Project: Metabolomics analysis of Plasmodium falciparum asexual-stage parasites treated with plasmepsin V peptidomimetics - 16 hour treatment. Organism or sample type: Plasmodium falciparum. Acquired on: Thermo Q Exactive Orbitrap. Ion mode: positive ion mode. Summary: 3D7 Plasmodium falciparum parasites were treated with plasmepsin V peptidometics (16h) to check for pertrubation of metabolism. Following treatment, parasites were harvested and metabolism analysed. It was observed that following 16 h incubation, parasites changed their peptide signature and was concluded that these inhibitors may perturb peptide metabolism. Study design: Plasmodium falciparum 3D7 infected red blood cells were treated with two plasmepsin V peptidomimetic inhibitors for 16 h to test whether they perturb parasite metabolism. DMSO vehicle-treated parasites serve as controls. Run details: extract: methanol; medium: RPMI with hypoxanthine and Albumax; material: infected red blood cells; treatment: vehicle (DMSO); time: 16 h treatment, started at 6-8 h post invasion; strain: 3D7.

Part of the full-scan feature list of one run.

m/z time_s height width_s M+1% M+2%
205.097 677 1.5e6 16 - -
188.070 677 4.8e5 15 18 -
187.108 681 7.6e5 18 10 -
206.102 687 7.5e5 20 9 -
205.118 687 4.7e5 15 12 -
217.118 689 6.1e5 20 - -
246.091 689 3.9e5 16 - -
340.881 690 3.4e5 92 - -
198.124 696 9.5e6 16 10 1
154.134 696 4.4e5 16 9 -
191.103 699 3.8e5 16 - -
160.097 705 3.8e5 19 - -
189.123 707 3.5e5 17 12 -
204.087 710 1.1e6 37 - -
244.079 711 1.6e6 37 - -
130.086 712 1.8e6 16 8 -
176.128 719 4.2e5 16 - -
203.139 722 1.6e6 15 11 -
118.086 723 4.0e6 16 6 -
222.097 723 5.2e5 39 - -
140.068 723 3.7e5 7 - -
172.133 731 1.4e6 17 - -
160.097 731 3.1e5 15 - -
278.116 737 1.3e6 17 13 -
274.092 737 6.5e5 20 13 -
327.158 738 3.3e5 16 - -
116.070 739 3.4e7 14 6 1
194.118 739 6.9e5 114 18 -
229.154 742 1.2e6 16 - -
314.084 742 3.5e5 19 14 -
262.128 747 3.0e6 14 11 2
344.090 747 2.0e6 14 17 5
255.101 756 8.7e5 16 - -
160.133 758 4.8e6 15 9 -
162.112 760 7.8e6 16 8 1
146.117 760 6.2e6 15 8 -
175.058 761 3.9e5 15 - -
163.060 765 5.1e5 18 8 -
182.081 767 7.2e6 16 10 1
165.054 767 7.2e5 17 9 -
144.102 767 4.5e5 15 - -
136.076 767 3.4e5 17 10 -
248.027 767 3.3e5 19 12 -
204.063 768 1.7e6 17 12 -
226.045 768 4.2e5 17 12 -
220.037 768 3.9e5 14 11 11
314.084 784 4.0e5 14 13 -
274.092 784 3.7e5 16 16 -
406.131 786 1.6e6 15 16 4
166.054 788 1.1e6 13 6 5
384.149 788 9.1e5 14 16 4
422.105 789 7.3e5 15 17 12
203.053 797 7.8e5 47 8 -
198.097 797 4.3e5 20 - -
180.086 798 4.0e5 21 - -
219.026 801 1.0e6 19 - -
272.134 801 3.4e5 15 12 -
277.089 802 5.4e5 15 12 -
370.051 802 3.5e5 15 15 -
293.063 803 9.1e5 12 11 9
559.157 805 4.6e5 12 26 10
250.051 806 1.2e6 27 - -
348.070 807 4.3e6 16 11 -
320.090 807 4.7e5 16 13 -
366.132 807 3.2e5 75 - -
332.561 812 6.6e6 13 - -
702.070 812 4.6e5 13 - -
664.115 813 6.3e6 14 25 6
686.097 813 9.9e5 14 25 -
542.068 815 1.1e6 14 - -
212.095 816 2.2e7 237 8 5
333.063 816 1.6e6 14 22 -
214.118 816 1.4e6 12 8 -
149.023 816 7.7e5 141 - -
221.042 822 9.7e6 15 7 7
205.068 822 7.2e6 18 7 1
387.147 822 2.1e6 10 14 3
228.144 822 4.5e5 14 6 -
147.065 823 1.3e6 19 - -
191.102 823 9.2e5 14 9 -
183.086 824 1.2e7 19 7 -
200.113 824 3.6e6 18 - -
129.054 824 7.0e5 20 9 -
165.076 826 3.0e6 16 8 2
263.073 826 5.3e5 16 9 -
258.109 828 7.4e6 16 10 1
230.113 829 7.2e5 16 9 -
473.119 832 3.3e5 14 19 -
375.223 835 6.3e5 13 19 -
713.065 836 3.5e5 23 22 78
223.081 840 7.7e5 18 11 -
412.138 840 3.9e5 13 - -
258.119 842 1.3e6 11 11 -
90.055 842 1.0e6 5 - -
132.066 843 2.7e7 11 5 1
198.097 843 5.8e5 11 - -
86.060 843 5.1e5 12 - -
251.123 843 4.0e5 15 7 -
308.090 846 5.4e7 15 12 4
132.057 846 1.6e6 4 - -
279.047 846 1.3e6 17 14 -
179.048 847 3.6e5 13 - -
331.254 848 4.7e5 21 - -
330.072 848 4.4e5 15 - -
422.105 848 3.3e5 19 - -
346.046 849 6.7e6 13 13 10
276.727 849 6.8e5 66 38 -
341.763 849 4.2e5 37 - -
132.035 850 8.5e5 7 - -
384.002 850 8.0e5 15 - -
453.844 850 5.0e5 26 - -
132.059 851 3.0e6 10 6 -
729.040 851 4.5e5 10 - -
421.958 852 8.5e5 16 10 26
358.244 852 4.0e5 15 - -
132.076 853 3.6e8 15 4 -
90.055 853 4.3e6 11 - -
263.146 853 4.1e6 9 9 -
133.074 853 3.6e6 15 4 -
219.026 853 5.3e5 15 - -
343.165 853 4.9e5 13 - -
114.066 853 4.6e5 13 - -
87.079 853 3.4e5 12 - -
132.068 855 2.6e6 6 - -
132.090 855 2.1e6 11 - -
132.035 855 9.1e5 5 - -
132.115 855 8.9e5 7 - -
157.080 857 1.1e6 27 - -
315.142 857 4.2e5 9 - -
222.029 858 2.4e6 16 - -
120.065 858 2.4e6 15 7 -
252.107 858 1.4e6 15 12 -
194.032 858 1.0e6 19 4 -
132.063 858 6.6e5 11 - -
129.066 859 1.5e6 15 - -
110.071 859 4.1e5 23 - -
132.118 860 4.6e5 7 - -
184.073 861 4.0e7 17 6 1
156.077 861 1.5e7 27 - -
94.929 866 3.5e5 12 - -
214.083 870 5.9e5 12 - -
230.095 872 4.6e6 15 9 4
148.060 874 3.1e7 15 6 1
268.051 874 1.9e6 15 10 12
186.016 874 1.9e6 14 - -
261.928 874 5.5e5 16 - -
446.936 874 4.7e5 12 19 43
186.106 875 3.7e5 13 - -
223.972 876 7.8e5 16 9 -
102.055 876 5.0e5 19 - -
146.092 877 4.5e5 16 - -
274.103 879 3.2e5 16 - -
147.096 882 9.4e5 9 - -
147.056 883 1.4e6 6 - -
147.092 883 6.7e5 17 - -
130.033 883 4.5e5 6 - -
147.052 884 8.7e5 5 - -
94.929 884 4.5e5 17 - -
147.099 885 8.6e5 11 - -
147.076 887 1.6e8 16 6 1
130.050 887 4.3e7 16 5 1
185.032 887 5.6e6 18 7 -
148.073 887 1.2e6 17 - -
101.071 887 6.3e5 14 - -
222.988 888 6.2e5 14 - -
147.064 890 9.7e5 15 - -
187.030 890 4.1e5 18 - -
134.045 896 1.0e6 13 - -
104.070 901 1.2e6 15 5 -
245.113 907 9.2e5 14 - -
208.972 907 3.6e5 15 - -
133.061 908 3.7e6 14 5 -
171.017 908 2.6e6 15 - -
250.051 908 2.5e6 130 - -
281.063 916 3.2e5 15 11 -
359.739 921 3.2e5 93 - -
231.097 928 2.3e6 16 9 1
232.841 928 3.5e5 60 - -
376.787 932 3.7e5 60 - -
176.103 935 3.6e6 14 7 1
214.059 935 5.3e5 15 7 8
159.076 936 7.5e5 15 6 -
106.050 936 6.8e5 14 3 -
176.875 937 3.2e6 59 - -
178.873 937 7.4e5 60 - -
491.299 939 4.9e5 93 32 -
485.199 940 5.1e5 16 28 5
276.831 942 4.8e5 57 - -
359.237 943 7.2e5 101 - -
314.787 946 3.8e5 58 - -
94.930 948 1.2e6 66 - -
212.852 958 8.3e5 22 - -
250.807 958 3.3e5 41 - -
174.896 960 1.3e6 15 - -
310.828 960 4.2e5 13 - -
122.081 963 4.0e5 24 6 -
399.144 965 3.3e5 24 20 -
219.026 1021 2.8e6 16 7 7
198.097 1021 8.1e5 13 6 -
340.081 1039 3.3e5 13 16 -
242.642 1042 1.1e6 19 28 -
307.083 1043 8.7e5 14 32 -
613.158 1044 1.5e6 14 26 16
651.114 1044 6.3e5 13 28 23
378.057 1111 3.2e5 15 - -
308.091 1112 1.4e6 35 13 5
356.075 1113 1.4e6 15 13 -
206.152 1132 8.2e5 25 - -
131.118 1183 2.0e6 28 6 -
369.249 1233 4.5e5 16 21 -
358.252 1236 4.1e5 15 - -
179.128 1238 1.2e6 15 19 -
357.249 1239 2.1e6 16 - -
104.107 1243 2.4e6 20 6 -
189.160 1280 2.0e6 13 10 1
246.181 1293 1.8e6 12 11 2
252.163 1295 4.0e5 10 27 -
133.097 1322 3.3e6 15 6 1
116.070 1322 1.1e6 15 7 -
115.086 1322 3.8e5 16 6 1
257.932 1325 3.5e5 13 - -
147.113 1358 1.8e6 14 7 1
175.119 1445 6.8e6 27 7 -
223.096 1656 4.0e5 23 - -
149.023 1660 9.3e5 29 - -
214.090 1660 3.4e5 24 - -
349.264 1663 5.6e5 26 64 -
234.077 1663 5.5e5 14 - -
194.117 1663 3.8e5 33 - -
249.184 1663 3.6e5 42 - -
340.192 1663 3.1e5 6 - -
279.158 1667 1.8e6 29 22 -
276.195 1667 8.3e5 29 - -
158.154 1667 7.2e5 28 - -
199.169 1667 7.2e5 26 - -
340.327 1667 5.4e5 7 - -
217.180 1667 4.8e5 23 - -
304.248 1667 4.4e5 18 - -
192.138 1668 2.0e6 32 17 -
327.008 1668 7.3e5 19 - -
393.311 1668 7.2e5 38 35 -
230.247 1668 5.7e5 18 - -
114.091 1668 5.5e5 34 - -
462.850 1668 4.7e5 7 - -
227.151 1668 3.9e5 14 - -
329.005 1669 7.5e5 31 - -
462.350 1669 4.9e5 36 - -
218.110 1669 4.6e5 21 - -
217.107 1672 4.6e6 31 - -
497.337 1672 7.1e5 15 - -
272.233 1673 5.7e5 29 - -
227.129 1673 3.4e5 10 - -
163.133 1673 3.2e5 22 - -
227.199 1674 4.3e5 27 - -
215.175 1674 3.3e5 11 - -
231.185 1675 6.4e5 18 - -
227.175 1676 5.8e7 43 13 1
234.133 1676 2.8e6 31 12 -
100.112 1677 5.1e5 42 - -
239.089 1677 4.5e5 15 - -
209.165 1678 7.0e5 30 - -
249.157 1679 9.0e5 30 - -
477.331 1679 5.9e5 25 - -
249.205 1680 7.4e5 30 - -
679.630 1680 4.4e5 11 - -
362.240 1680 1.5e6 29 - -
340.203 1680 6.5e5 16 41 -
703.498 1681 1.1e6 27 - -
113.334 1681 5.2e5 38 - -
470.369 1682 3.4e7 37 27 5
351.250 1682 1.6e7 31 10 -
475.325 1682 1.1e7 36 30 -
498.401 1682 8.0e5 26 38 -
362.788 1682 5.6e5 14 - -
452.358 1682 4.4e5 16 - -
453.343 1683 1.5e8 39 27 4
341.763 1683 2.9e6 38 - -
277.229 1683 8.8e5 27 - -
340.259 1684 1.7e8 40 41 -
696.536 1684 8.8e6 28 - -
681.516 1684 5.5e6 31 - -
702.495 1684 4.5e6 26 - -
453.844 1684 3.4e6 33 - -
227.677 1684 8.7e5 32 - -
724.568 1685 5.0e5 16 - -
404.233 1685 3.9e5 13 76 -
680.513 1688 2.4e7 31 - -
682.517 1688 1.1e6 30 - -
698.543 1688 1.0e6 25 - -
456.351 1688 8.8e5 37 - -
85.064 1688 4.9e5 38 - -
341.262 1689 1.8e7 39 3 -
701.492 1689 1.2e7 26 - -
351.751 1689 6.2e6 32 7 -
331.253 1689 1.7e6 34 - -
454.848 1689 3.6e5 8 - -
362.742 1690 5.9e5 31 - -
373.233 1690 3.8e5 7 - -
340.225 1691 9.3e5 34 - -
461.856 1691 4.5e5 11 - -
679.388 1691 4.3e5 10 - -
227.151 1691 3.1e5 8 - -
453.238 1692 1.1e6 16 - -
331.755 1692 7.7e5 8 - -
475.827 1692 3.2e5 15 - -
453.445 1693 3.5e5 7 - -
679.510 1694 5.7e7 32 - -
340.216 1694 1.2e6 32 - -
453.277 1694 9.7e5 39 - -
464.333 1694 9.1e5 26 70 -
343.306 1694 7.5e5 5 - -
697.539 1695 3.6e6 28 - -
453.395 1695 7.4e5 19 - -
340.315 1695 6.6e5 11 - -
566.427 1695 4.2e5 9 - -
276.728 1696 2.3e6 44 - -
340.092 1696 3.1e5 6 - -
453.219 1697 3.7e5 6 - -
268.104 1698 6.0e5 45 - -
340.203 1699 5.0e5 6 31 -
340.293 1699 3.3e5 6 - -
453.395 1702 3.7e5 8 - -
340.190 1702 9.2e5 6 - -
231.124 1710 4.9e5 21 12 -
215.129 1713 6.0e5 23 14 -
122.060 1717 4.3e5 16 8 -
151.032 1775 1.8e6 25 7 4
